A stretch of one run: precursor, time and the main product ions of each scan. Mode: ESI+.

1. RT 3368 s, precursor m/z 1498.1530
W (below 10%):
605.4362,722.6948,745.5374,753.6757,762.6263
M (10-40%):
538.5460,720.7358,723.6813,734.9479,744.4138,750.6503,751.6321,752.5522,763.8274,764.8925,766.7764,771.6366,777.8729,791.7045,843.2505,906.7976,967.8157,1123.9775,1136.9154,1137.6245,1138.2314,1139.7415,1346.1639,1438.5018
S (above 40% of base peak):
721.7411,746.8234,747.7984,748.7664,749.7375,1125.2834

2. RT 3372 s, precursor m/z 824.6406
W (below 10%):
186.0218,537.8027,639.7592,641.6866,765.7523
M (10-40%):
185.0761,262.1389
S (above 40% of base peak):
184.0251

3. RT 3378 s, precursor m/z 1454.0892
W (below 10%):
719.5909,722.8087,744.7557,762.7544,831.8278,858.0059,912.7234,1395.2721
M (10-40%):
706.7191,707.6163,732.6976,735.8389,748.6581,752.7608,761.6431,844.7545
S (above 40% of base peak):
720.6584,721.6060,733.6764,734.6193,746.7369,747.7483,1394.4031

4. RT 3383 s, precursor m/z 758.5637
W (below 10%):
296.1787,448.3161,634.5199,660.4889
M (10-40%):
184.0769,198.0817,617.6996
S (above 40% of base peak):
294.3331

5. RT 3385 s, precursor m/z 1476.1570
W (below 10%):
706.7273,745.7115,774.9869,1335.4065
M (10-40%):
720.6227,730.7092,733.9193,746.9003,772.9272,913.8019,915.7880,929.6532,994.8551,1409.4573,1417.3351
S (above 40% of base peak):
732.7782,744.6572,758.8309

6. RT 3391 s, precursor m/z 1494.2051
W (below 10%):
929.7228,930.7462,1434.2271
M (10-40%):
748.6082,760.7392,761.7077
S (above 40% of base peak):
746.7759,747.6672

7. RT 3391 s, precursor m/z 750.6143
W (below 10%):
187.0812
S (above 40% of base peak):
184.0733,185.0769,186.0776

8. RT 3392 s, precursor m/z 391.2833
S (above 40% of base peak):
294.2709

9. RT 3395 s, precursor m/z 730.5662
M (10-40%):
390.2774,391.2800,392.2823
S (above 40% of base peak):
184.0731,339.2891,340.2924,341.2954

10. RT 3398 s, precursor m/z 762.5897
W (below 10%):
199.0228,200.1787,293.3151,404.4336,466.1766,664.6198,719.7743,744.6671
M (10-40%):
185.0481,525.4308,579.3552,667.5616
S (above 40% of base peak):
184.0812,198.0597,762.5997

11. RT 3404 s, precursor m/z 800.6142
W (below 10%):
544.3585,659.7206,660.9398,677.9418,678.8187,758.5856,769.0488
M (10-40%):
757.6667,782.7903
S (above 40% of base peak):
184.0646

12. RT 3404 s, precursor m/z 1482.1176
W (below 10%):
729.8590,732.6943,753.9353,754.7502,917.8417,918.7238,929.8010,930.8566,979.0416,980.9114
M (10-40%):
722.7388,733.7480,736.6553,749.8118,762.8328,775.7024,931.8400,1422.2715
S (above 40% of base peak):
720.6909,721.7985,734.7775,735.7658,746.7311,747.6761,748.8152,760.8175,761.7716

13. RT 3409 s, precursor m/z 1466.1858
W (below 10%):
719.8438,747.7083,903.7296,929.6989,1407.2910
M (10-40%):
734.7574,760.6925
S (above 40% of base peak):
720.6714,746.6663

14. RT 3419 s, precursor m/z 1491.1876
W (below 10%):
718.5997,719.6481,721.6597,761.7397,771.6821,773.7008,927.6360,928.8789,929.8489,1431.1450,1432.1753
M (10-40%):
720.7101,745.6701,758.7304,760.6643,770.6406,772.6720
S (above 40% of base peak):
744.6227,746.6560,747.6650

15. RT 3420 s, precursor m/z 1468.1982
W (below 10%):
736.6738,761.6290,902.7671,903.9622,929.0255,930.0016,931.6813,1284.2416,1408.2074
M (10-40%):
720.1343,722.6670,735.0126,735.7739,748.5900,760.6869,832.9111
S (above 40% of base peak):
720.7900,721.6887,746.7377,747.7678

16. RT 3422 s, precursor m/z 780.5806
W (below 10%):
361.3582,362.4302,363.3809,391.3398,602.6605,611.6871
M (10-40%):
387.3262,389.2907,418.2996,419.3831,420.3575,618.7474,639.6385,721.6372
S (above 40% of base peak):
388.3874,392.3145,393.2939,394.3276,600.6486,762.6469

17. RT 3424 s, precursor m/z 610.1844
W (below 10%):
167.0553,266.9989,344.9767,415.0368,418.9950
M (10-40%):
149.0448,221.0843,239.0949,281.0510,299.0615,400.9844
S (above 40% of base peak):
285.0096,355.0699

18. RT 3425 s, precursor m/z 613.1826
W (below 10%):
150.0437,167.0552,224.0811,284.0484,345.9771,346.9731,401.9830,417.0331,420.9937
M (10-40%):
149.0447,151.0415,221.0842,222.0844,223.0803,239.0947,240.0954,241.0914,281.0505,282.0515,283.0476,285.0093,286.0097,287.0067,288.0062,299.0614,300.0619,301.0588,302.0590,402.9819,403.9825,418.0351,421.9931
S (above 40% of base peak):
355.0698,356.0704,357.0674,358.0677

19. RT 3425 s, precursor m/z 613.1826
W (below 10%):
221.0465,222.0691,281.1089,282.0823,283.0611,372.1104,373.1098,374.1017
M (10-40%):
355.1081,580.1432,596.0536
S (above 40% of base peak):
356.0819,357.0834,358.0756

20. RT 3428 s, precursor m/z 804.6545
W (below 10%):
184.1932,416.2679,436.4826,464.8996,564.7357,606.8978,768.4362,770.1053,787.6803
M (10-40%):
295.3347,387.3144,390.2350,415.2526,490.3644,619.7003,745.6831,804.6587
S (above 40% of base peak):
418.4408

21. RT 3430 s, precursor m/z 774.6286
W (below 10%):
414.3208
M (10-40%):
185.0050,185.9960,731.5999
S (above 40% of base peak):
184.0212

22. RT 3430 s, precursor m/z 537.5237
W (below 10%):
179.1695,221.0892,257.2925
M (10-40%):
113.1441,141.1713,155.1934,169.1879,239.2342,297.2931
S (above 40% of base peak):
263.2672,281.1704

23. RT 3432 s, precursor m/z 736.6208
W (below 10%):
186.1720,294.2960,491.4505,555.9929,589.9077,595.6192,611.6838,701.2222
M (10-40%):
185.0946,295.2936,556.7101,557.5283,590.6969,612.7477
S (above 40% of base peak):
184.1447

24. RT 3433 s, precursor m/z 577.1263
W (below 10%):
135.9591,194.9894,201.1987,237.2818,264.3240,266.2658,313.3619,341.0182,483.7063,485.7582
M (10-40%):
150.1433,163.1961,247.2731,281.0629,299.1034,464.4001,489.2701,520.5315,559.3820
S (above 40% of base peak):
221.0860,355.1384,415.1936,558.6823

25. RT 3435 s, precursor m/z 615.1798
W (below 10%):
284.0962,355.0792,372.8994,374.1034,598.1309
M (10-40%):
356.0579,582.1548
S (above 40% of base peak):
357.0509,358.0489,359.0060,360.0150

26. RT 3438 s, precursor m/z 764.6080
W (below 10%):
185.1129,404.0966,666.4753
M (10-40%):
184.1032,236.1527,264.2137,586.7126,602.6448
S (above 40% of base peak):
584.6984

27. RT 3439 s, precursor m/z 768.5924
W (below 10%):
563.7292,740.5668,751.7588
M (10-40%):
710.7383
S (above 40% of base peak):
709.6055

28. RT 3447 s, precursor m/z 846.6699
W (below 10%):
464.4426,663.6145,664.5457,723.3999,748.8622,786.8411,789.3721
M (10-40%):
184.0860,803.6396,828.5786
S (above 40% of base peak):
705.7280,787.7006

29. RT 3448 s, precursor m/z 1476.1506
W (below 10%):
338.2477,339.3324,704.7032,706.5044,732.8772,746.5535,770.8301,861.9441,880.6742,881.7469,955.6416,971.0576,1416.0165,1434.4933
M (10-40%):
365.3517,589.6805,605.5729,607.7449,718.3568,728.6991,729.6781,732.1917,734.7679,744.5636,748.6239,758.7290,760.6806,772.7148,773.8409,927.7864,941.8083
S (above 40% of base peak):
606.6383,747.7776

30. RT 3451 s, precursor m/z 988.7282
M (10-40%):
383.0209,450.1071,595.8939
S (above 40% of base peak):
390.1214,423.4321,633.6140,825.9822,955.8181

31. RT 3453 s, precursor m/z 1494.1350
W (below 10%):
720.6501,721.5975,772.6879,773.7042,929.7970,930.7438,1434.3590
M (10-40%):
605.6202,607.6469,748.6483,760.6601,761.6581
S (above 40% of base peak):
606.6141,746.6519,747.6714

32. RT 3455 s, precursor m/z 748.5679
W (below 10%):
185.0051,605.6517
M (10-40%):
184.0378,606.6285
S (above 40% of base peak):
607.6294

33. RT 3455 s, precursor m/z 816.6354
W (below 10%):
523.3096,631.6672
M (10-40%):
185.0844,186.0568,757.6133
S (above 40% of base peak):
184.0531

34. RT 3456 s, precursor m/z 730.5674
W (below 10%):
341.2960,365.3020,367.3133,393.2934,605.5211,730.5734
M (10-40%):
337.2733,338.2760,339.2807,340.2917,366.3082,589.5556
S (above 40% of base peak):
184.0729

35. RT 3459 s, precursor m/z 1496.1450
W (below 10%):
605.6488,608.7340,706.5813,720.7136,723.7736,733.8818,735.8124,760.9969,763.7932,768.8572,787.7962,788.6830,789.9053,832.8959,930.2842,930.8859
M (10-40%):
606.6262,607.7059,721.6744,722.7192,734.7792,736.7899,750.5966,761.7976,773.8682,774.7031,775.6344,931.7203,932.7617,1436.2275
S (above 40% of base peak):
746.8313,747.6854,748.6622,749.7076,762.6780

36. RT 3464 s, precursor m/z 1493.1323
W (below 10%):
721.7000,760.7156,761.7233,773.7277,929.7030
M (10-40%):
720.6928,772.6100
S (above 40% of base peak):
605.5741,606.6050,746.6317,747.6530

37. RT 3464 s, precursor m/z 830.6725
W (below 10%):
488.0589,491.2766
M (10-40%):
183.9888,490.4134,492.2480,533.4664,565.5356,567.2751,574.2908,690.3613,703.3632,707.5386,771.5148
S (above 40% of base peak):
489.3284,545.3710,647.7070

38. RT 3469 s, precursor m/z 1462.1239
W (below 10%):
122.9368,133.8618,434.7729,453.5357,464.5369,622.5523,701.8439,740.6632,869.0034,1084.2216,1192.1147,1273.1031,1383.2059,1403.5323
M (10-40%):
605.5514,1159.9292,1268.8499,1298.4644
S (above 40% of base peak):
184.0729

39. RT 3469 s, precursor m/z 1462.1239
W (below 10%):
716.6922,728.6038,732.5865,760.9313,899.7104,927.9121,982.9885
M (10-40%):
378.3515,690.5870,718.7729,744.6772
S (above 40% of base peak):
605.7312,746.7356

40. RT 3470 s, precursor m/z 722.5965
M (10-40%):
185.0766,186.0774
S (above 40% of base peak):
184.0730

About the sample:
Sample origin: Homo sapiens
Instrument: LTQ Orbitrap Velos
Method: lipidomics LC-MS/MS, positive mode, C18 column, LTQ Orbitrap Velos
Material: cultured lung cells, lipid extract
Extract: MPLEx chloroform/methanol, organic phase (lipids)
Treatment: mock infection
Time: 12 h
Strain: Calu-3
Dataset: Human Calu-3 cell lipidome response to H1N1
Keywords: omics, lipidomics, H7N9
Repository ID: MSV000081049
